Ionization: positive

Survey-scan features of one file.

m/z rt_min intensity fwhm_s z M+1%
225.195 4.72 5.5e4 2 - -
274.273 4.89 5.2e5 2 1 14
230.246 4.92 7.2e4 2 1 13
290.270 4.95 1.1e5 2 1 15
97.991 4.99 4.7e4 111 - -
214.919 5.01 9.4e5 1 - -
84.959 5.01 8.2e5 1 - -
344.878 5.01 1.8e5 2 - -
232.929 5.01 1.0e5 1 - -
214.089 5.02 5.1e4 128 1 11
125.987 5.02 2.0e5 109 - -
288.287 5.08 6.1e4 3 1 18
491.229 5.11 4.5e4 2 1 22
242.285 5.12 2.2e5 2 1 14
387.323 5.33 6.8e4 2 1 22
459.245 5.45 1.0e6 3 1 20
459.465 5.45 5.1e4 3 1 7
238.109 5.45 4.9e4 3 2 23
475.221 5.45 2.3e5 3 1 17
413.337 5.49 7.5e4 3 1 20
302.305 5.50 4.3e4 2 1 18
214.919 5.51 9.6e5 1 1 4
84.960 5.51 7.7e5 1 - -
344.878 5.51 1.7e5 1 - -
232.929 5.51 9.8e4 1 - -
279.095 5.51 4.7e4 1 - -
359.239 5.61 9.4e4 3 1 14
354.284 5.62 1.1e5 3 1 15
468.310 5.62 4.2e5 2 1 16
337.105 5.62 1.7e5 3 1 15
253.633 5.62 6.1e4 3 2 25
469.311 5.63 6.6e4 3 1 14
104.106 5.63 5.9e4 3 1 5
282.281 5.72 5.1e5 2 1 13
300.290 5.72 4.3e4 3 1 19
289.143 5.74 6.0e4 2 - -
452.278 5.77 1.2e5 2 1 17
266.638 5.80 9.8e4 3 2 25
494.326 5.80 5.6e5 3 1 19
372.309 5.81 4.8e4 3 1 20
299.219 5.84 1.4e5 3 1 13
302.305 5.87 7.0e4 3 1 18
520.340 5.91 1.5e5 3 1 21
482.325 5.96 2.5e5 3 1 19
568.337 5.99 8.8e4 3 1 27
478.294 5.99 5.8e5 3 1 19
502.292 6.00 1.0e5 3 1 19
473.198 6.00 6.5e4 3 1 17
214.919 6.01 9.3e5 1 - -
84.960 6.01 7.6e5 1 - -
344.878 6.01 1.7e5 1 - -
232.929 6.01 9.9e4 2 - -
520.341 6.02 2.5e6 3 1 20
542.324 6.02 4.2e5 2 1 20
279.647 6.02 3.5e5 3 2 24
544.340 6.02 2.8e5 3 1 23
520.572 6.02 1.0e5 3 1 18
604.293 6.02 6.6e4 3 1 26
291.646 6.02 4.6e4 3 2 33
566.321 6.02 4.4e4 2 1 24
104.106 6.03 1.4e5 4 1 4
424.342 6.12 5.7e4 2 1 23
508.339 6.13 6.4e4 3 1 23
454.294 6.15 9.9e4 3 1 17
313.275 6.15 7.5e4 3 1 18
496.339 6.17 1.9e6 3 1 21
518.322 6.17 5.1e5 2 1 19
267.648 6.17 2.9e5 3 2 21
104.106 6.17 1.0e5 5 1 5
496.567 6.17 9.6e4 3 1 15
580.292 6.17 7.4e4 3 1 25
269.210 6.26 1.2e5 2 1 13
546.358 6.26 1.1e5 3 1 24
313.236 6.27 4.1e5 2 1 13
752.513 6.27 7.3e4 3 1 35
708.487 6.28 1.8e5 3 1 32
492.240 6.28 1.1e5 2 1 16
449.198 6.28 8.8e4 2 1 16
357.261 6.28 6.6e4 3 1 17
335.278 6.28 4.4e4 2 - -
454.295 6.28 2.1e6 3 1 19
476.274 6.28 2.2e5 3 1 17
436.282 6.28 2.0e5 3 1 17
454.509 6.28 1.0e5 3 1 11
473.268 6.28 4.8e4 2 2 45
494.290 6.29 2.3e5 2 2 43
664.462 6.29 2.2e5 3 1 28
669.418 6.30 6.5e4 3 1 28
987.567 6.30 6.1e4 2 1 46
496.347 6.31 7.9e6 3 - -
497.347 6.31 4.6e6 3 1 18
518.322 6.31 2.4e6 4 1 20
267.648 6.31 1.9e6 3 2 22
496.567 6.31 1.4e6 3 1 19
991.667 6.31 9.2e5 2 1 47
496.741 6.31 4.6e5 3 1 39
599.439 6.31 3.9e5 2 1 25
496.854 6.31 3.7e5 3 - -
762.980 6.31 3.4e5 2 2 75
478.330 6.31 2.6e5 3 1 20
497.858 6.31 2.4e5 3 - -
497.963 6.31 1.8e5 3 - -
276.650 6.31 1.0e5 3 2 26
496.973 6.31 6.8e4 3 - -
499.211 6.31 4.7e4 2 - -
515.316 6.32 1.4e6 3 2 49
580.292 6.32 2.7e5 4 1 20
516.316 6.32 1.5e5 3 - -
507.321 6.32 1.4e5 3 2 56
459.249 6.32 1.0e5 4 1 19
625.393 6.32 7.6e4 3 1 29
498.109 6.32 6.8e4 2 - -
526.301 6.32 6.3e4 3 2 54
515.545 6.32 5.7e4 2 - -
356.529 6.32 5.7e4 3 3 49
184.073 6.32 5.6e4 3 1 5
280.174 6.32 4.9e4 3 - -
620.436 6.32 3.0e5 4 1 26
534.295 6.32 1.7e5 4 - -
339.291 6.32 1.3e5 3 1 19
518.555 6.32 1.1e5 4 - -
480.310 6.33 2.1e5 3 1 18
520.328 6.33 5.5e4 4 1 12
309.624 6.33 5.3e4 5 2 29
576.410 6.34 4.3e5 3 1 24
581.367 6.34 9.1e4 3 1 25
522.355 6.35 5.7e5 3 1 20
544.337 6.35 1.0e5 2 1 20
532.387 6.35 4.5e5 3 1 22
104.106 6.35 1.3e5 7 1 5
537.341 6.35 1.3e5 3 1 22
280.657 6.35 7.6e4 3 - -
400.345 6.37 1.1e6 3 1 18
488.357 6.37 3.0e5 3 1 21
493.312 6.37 2.1e5 3 1 21
400.546 6.37 5.9e4 3 1 16
444.332 6.37 1.4e5 3 1 20
421.233 6.37 5.0e4 3 - -
449.289 6.38 2.1e5 3 1 22
427.306 6.38 4.4e4 4 - -
405.261 6.38 2.3e5 3 1 17
361.235 6.38 1.4e5 3 1 18
125.987 6.39 1.1e5 6 1 4
259.634 6.44 3.5e5 3 - -
475.213 6.44 2.8e5 3 - -
518.257 6.44 2.4e5 3 1 16
260.133 6.44 6.8e4 2 - -
480.310 6.45 4.1e6 4 1 31
502.292 6.45 5.1e5 3 1 18
462.298 6.45 3.7e5 3 1 18
339.291 6.45 3.0e5 3 1 17
480.530 6.45 2.7e5 3 1 21
499.285 6.45 1.7e5 2 2 46
480.706 6.45 9.7e4 3 1 24
997.555 6.45 8.1e4 2 1 47
480.817 6.45 6.8e4 3 1 50
520.308 6.45 1.9e5 3 2 47
544.576 6.46 6.2e4 5 - -
544.337 6.46 1.7e6 5 1 20
478.277 6.46 1.1e5 3 2 47
426.359 6.47 5.9e5 3 1 20
955.544 6.47 4.7e4 2 1 44
522.359 6.47 6.0e6 4 1 52
280.657 6.47 6.5e5 4 2 22
522.589 6.47 6.0e5 3 1 17
522.771 6.47 1.9e5 3 1 38
522.883 6.47 1.4e5 3 - -
541.329 6.47 1.0e5 3 2 54
523.885 6.47 9.1e4 3 - -
606.308 6.47 7.0e4 5 1 26
485.265 6.47 5.2e4 5 1 21
524.021 6.47 5.0e4 2 - -
272.666 6.47 4.9e4 4 2 39
438.301 6.48 4.9e6 4 1 26
438.511 6.48 3.2e5 3 1 20
499.302 6.48 2.4e5 2 2 46
438.678 6.48 1.3e5 3 1 39
504.344 6.48 1.1e5 4 1 21
560.311 6.48 9.2e4 5 1 19
266.284 6.48 8.1e4 3 1 17
482.362 6.48 5.3e5 3 1 19
460.281 6.48 3.6e5 4 1 15
238.627 6.48 2.3e5 4 2 19
433.204 6.48 1.5e5 4 1 16
476.247 6.48 1.3e5 3 1 17
457.274 6.48 8.9e4 3 2 49
438.781 6.48 7.7e4 3 - -
214.919 6.51 9.3e5 1 - -
84.960 6.51 7.8e5 1 - -
572.372 6.52 5.9e4 3 1 26
481.316 6.53 1.4e5 3 - -
510.358 6.54 1.4e5 6 1 21
383.206 6.55 3.4e5 3 1 13
342.338 6.57 6.8e4 3 1 19
466.324 6.61 7.1e4 4 1 16
486.295 6.62 1.1e5 4 1 19
459.219 6.62 8.9e4 4 1 17
464.534 6.62 8.6e4 4 1 10
251.636 6.62 8.5e4 5 2 24
502.264 6.62 6.1e4 3 1 19
464.315 6.63 2.2e6 4 1 16
414.357 6.63 6.3e4 3 1 21
508.376 6.63 1.4e5 3 1 22
358.369 6.63 7.7e4 3 1 22
570.353 6.64 1.2e5 2 1 23
548.374 6.64 4.3e5 3 1 22
293.662 6.64 5.6e4 3 2 28
468.310 6.65 3.0e5 3 1 15
368.352 6.66 1.7e5 3 1 30
532.339 6.67 6.7e4 2 1 23
510.354 6.68 6.7e5 3 1 19
274.656 6.68 7.0e4 3 2 26
125.987 6.68 1.0e5 30 - -
283.223 6.70 2.4e5 3 1 12
371.276 6.70 5.9e4 3 1 18
305.269 6.70 5.7e4 3 1 16
327.252 6.71 6.7e5 3 1 12
464.315 6.72 1.1e6 4 1 17
486.295 6.72 6.1e4 4 1 19
464.534 6.72 4.7e4 4 1 5
452.313 6.73 1.6e5 5 - -
459.219 6.73 4.4e4 4 - -
490.331 6.80 9.3e4 3 1 21
536.370 6.80 7.1e4 3 1 25
452.314 6.85 4.2e5 3 1 18
428.377 6.86 2.1e6 3 1 22
428.584 6.86 1.0e5 3 1 22
450.356 6.86 7.9e4 3 1 22
482.326 6.88 4.8e5 3 1 17
341.307 6.88 2.9e5 3 1 18
504.305 6.88 6.9e4 3 1 20
260.638 6.89 4.6e4 4 2 34
546.353 6.90 1.5e5 3 1 22
281.662 6.90 6.4e4 3 2 29
524.372 6.91 6.6e5 3 1 20
454.391 6.91 1.6e5 3 1 21
104.106 6.91 5.7e4 3 1 5
124.087 6.97 5.5e4 30 - -
321.239 7.00 6.0e4 3 1 18
425.215 7.00 2.4e5 2 1 15
214.919 7.01 9.3e5 1 - -
84.960 7.01 7.3e5 1 - -
725.554 7.02 4.7e4 2 1 33
550.387 7.02 5.0e4 2 1 23
482.328 7.03 4.9e6 4 1 45
504.307 7.03 1.5e6 3 1 15
482.546 7.03 4.8e5 3 1 19
260.641 7.03 3.3e5 4 2 23
501.298 7.03 2.8e5 3 2 46
520.275 7.03 2.1e5 3 1 16
477.230 7.03 1.5e5 3 1 16
482.834 7.03 1.3e5 3 - -
461.265 7.03 7.3e4 3 1 19
483.833 7.03 7.1e4 3 - -
493.311 7.03 5.4e4 3 2 35
504.535 7.03 5.0e4 3 1 4
464.315 7.03 1.1e6 3 1 16
341.307 7.03 6.7e5 3 1 17
482.723 7.03 1.9e5 3 - -
963.638 7.03 1.2e5 2 1 44
310.311 7.03 6.9e4 3 1 21
464.534 7.03 4.4e4 3 1 5
522.321 7.05 2.7e5 3 2 50
525.376 7.05 3.3e6 4 1 16
524.602 7.05 7.6e5 3 1 18
524.902 7.05 2.1e5 3 - -
525.901 7.05 1.5e5 3 - -
506.359 7.05 1.0e5 3 1 24
526.042 7.05 9.4e4 3 - -
524.376 7.06 5.6e6 5 - -
524.785 7.06 2.6e5 3 1 45
627.471 7.06 5.9e4 2 1 26
526.177 7.06 4.5e4 3 - -
281.666 7.06 5.5e5 3 - -
543.344 7.06 1.6e5 3 2 50
562.327 7.06 1.5e5 4 1 22
282.164 7.06 1.3e5 4 - -
546.353 7.07 2.7e6 4 1 25
546.593 7.07 1.1e5 4 1 9
487.280 7.07 9.7e4 3 1 22
608.324 7.07 8.6e4 4 1 24
104.107 7.09 1.1e5 8 1 5
125.987 7.11 5.6e4 8 - -
508.341 7.13 6.5e5 3 1 19
530.321 7.13 6.8e4 3 1 22
572.368 7.15 3.0e5 3 1 23
550.388 7.15 1.3e6 3 1 20
294.673 7.15 7.8e4 3 2 29
550.627 7.15 5.0e4 3 1 8
303.231 7.21 9.9e4 3 1 18
725.554 7.21 9.8e4 7 1 32
252.643 7.22 2.0e5 3 2 22
504.280 7.22 1.3e5 3 1 19
461.234 7.22 9.2e4 3 1 18
466.335 7.23 6.0e6 3 1 50
488.312 7.23 1.2e6 3 1 16
466.549 7.23 6.1e5 3 1 20
466.721 7.23 2.5e5 3 - -
466.827 7.23 2.0e5 3 - -
294.315 7.23 1.7e5 3 1 18
485.304 7.23 1.5e5 3 2 51
467.828 7.23 1.0e5 3 - -
445.269 7.23 5.7e4 3 1 19
969.593 7.23 4.6e4 3 1 48
448.318 7.23 4.5e4 3 - -
312.327 7.23 4.5e4 3 1 19
508.377 7.24 4.1e5 3 1 19
510.391 7.25 5.9e5 3 1 19
530.358 7.25 7.1e4 3 1 20
456.404 7.26 9.2e5 2 1 23
532.378 7.26 2.0e5 3 1 20
456.622 7.26 4.6e4 2 1 13
526.314 7.27 2.1e5 10 1 20
482.420 7.27 1.3e5 3 1 23
548.295 7.27 4.3e4 12 1 24
279.233 7.28 4.7e4 3 - -
576.409 7.30 5.8e4 68 1 27
492.345 7.31 5.4e5 3 1 18
514.326 7.31 5.2e4 3 1 23
492.345 7.43 2.0e5 4 - -
538.386 7.43 4.3e4 3 1 23
329.247 7.46 6.6e5 3 1 18
367.194 7.46 1.1e5 3 1 18
518.359 7.46 7.5e4 3 1 24
311.236 7.46 4.6e4 3 1 20
373.210 7.47 5.3e4 3 1 20
385.167 7.47 5.2e4 3 1 23
214.919 7.51 8.0e5 1 - -
84.960 7.51 5.9e5 1 - -
237.222 7.54 6.4e4 3 1 15
742.501 7.56 8.3e5 2 1 33
735.398 7.56 8.3e5 3 1 36
720.427 7.56 2.9e6 3 1 23
714.469 7.56 9.6e5 2 1 39
473.193 7.56 8.9e5 2 1 18
719.696 7.56 3.8e5 3 1 22
307.129 7.56 2.3e5 2 1 13
719.804 7.56 1.5e5 3 - -
719.910 7.56 1.3e5 3 1 28
720.042 7.56 9.8e4 3 1 55
455.181 7.56 4.4e4 2 1 21
368.199 7.56 4.3e4 2 2 36
484.436 7.57 9.7e4 3 1 24
719.426 7.58 4.6e6 4 - -
741.404 7.58 8.8e4 2 - -
510.451 7.58 4.5e4 3 1 28
717.409 7.58 6.8e5 2 1 35
343.196 7.58 1.5e5 3 1 17
305.248 7.59 3.2e6 3 1 17
287.239 7.59 3.1e5 3 - -
703.573 7.59 2.7e5 39 1 30
361.165 7.59 1.5e5 3 1 19
786.600 7.59 1.2e5 39 1 36
349.211 7.59 1.1e5 3 1 18
778.534 7.59 1.0e5 3 1 36
269.227 7.59 1.0e5 3 - -
305.562 7.59 5.8e4 3 1 17
288.239 7.59 5.3e4 3 1 12
221.154 7.59 5.1e4 3 1 13
730.537 7.59 4.9e4 34 1 34
828.549 7.59 4.5e4 3 - -
480.346 7.60 1.2e5 3 1 21
368.426 7.62 6.6e4 3 1 22
331.263 7.66 3.0e5 2 1 19
263.237 7.69 6.7e5 3 1 14
725.554 7.69 5.2e5 3 1 28
830.566 7.69 3.5e5 3 1 37
778.534 7.69 2.4e5 3 1 37
245.227 7.69 1.6e5 3 1 15
756.551 7.69 1.3e5 37 1 32
810.592 7.69 1.3e5 3 1 25
828.550 7.69 9.6e4 3 1 41
754.532 7.69 8.1e4 3 1 30
804.549 7.69 4.7e5 3 1 37
337.169 7.69 1.7e5 4 1 18
780.550 7.69 1.7e5 3 1 32
752.521 7.69 1.6e5 3 1 33
313.276 7.74 1.4e5 3 1 16
510.354 7.79 1.3e5 3 1 22
282.222 7.79 3.2e5 2 1 18
532.360 7.79 4.3e4 1 - -
574.383 7.80 1.2e5 3 1 24
552.401 7.81 2.3e5 3 1 23
339.290 7.83 9.0e4 3 1 19
357.300 7.83 5.5e4 3 1 19
536.370 7.83 9.5e4 3 - -
578.419 7.85 6.8e4 3 1 26
196.171 7.85 2.2e5 86 - -
307.264 7.85 1.2e5 3 1 16
198.185 7.85 7.8e4 87 1 12
90.508 7.86 4.4e4 25 - -
532.383 7.88 5.1e4 40 - -
139.987 7.91 1.3e5 25 - -
565.365 7.93 5.2e4 3 1 27
516.344 7.98 3.8e5 4 1 20
538.327 7.98 4.8e4 3 1 22
494.363 7.98 1.1e6 4 1 21
494.586 7.98 5.2e4 4 1 9
520.378 8.02 3.7e5 3 1 20
675.542 8.02 2.4e5 17 1 33
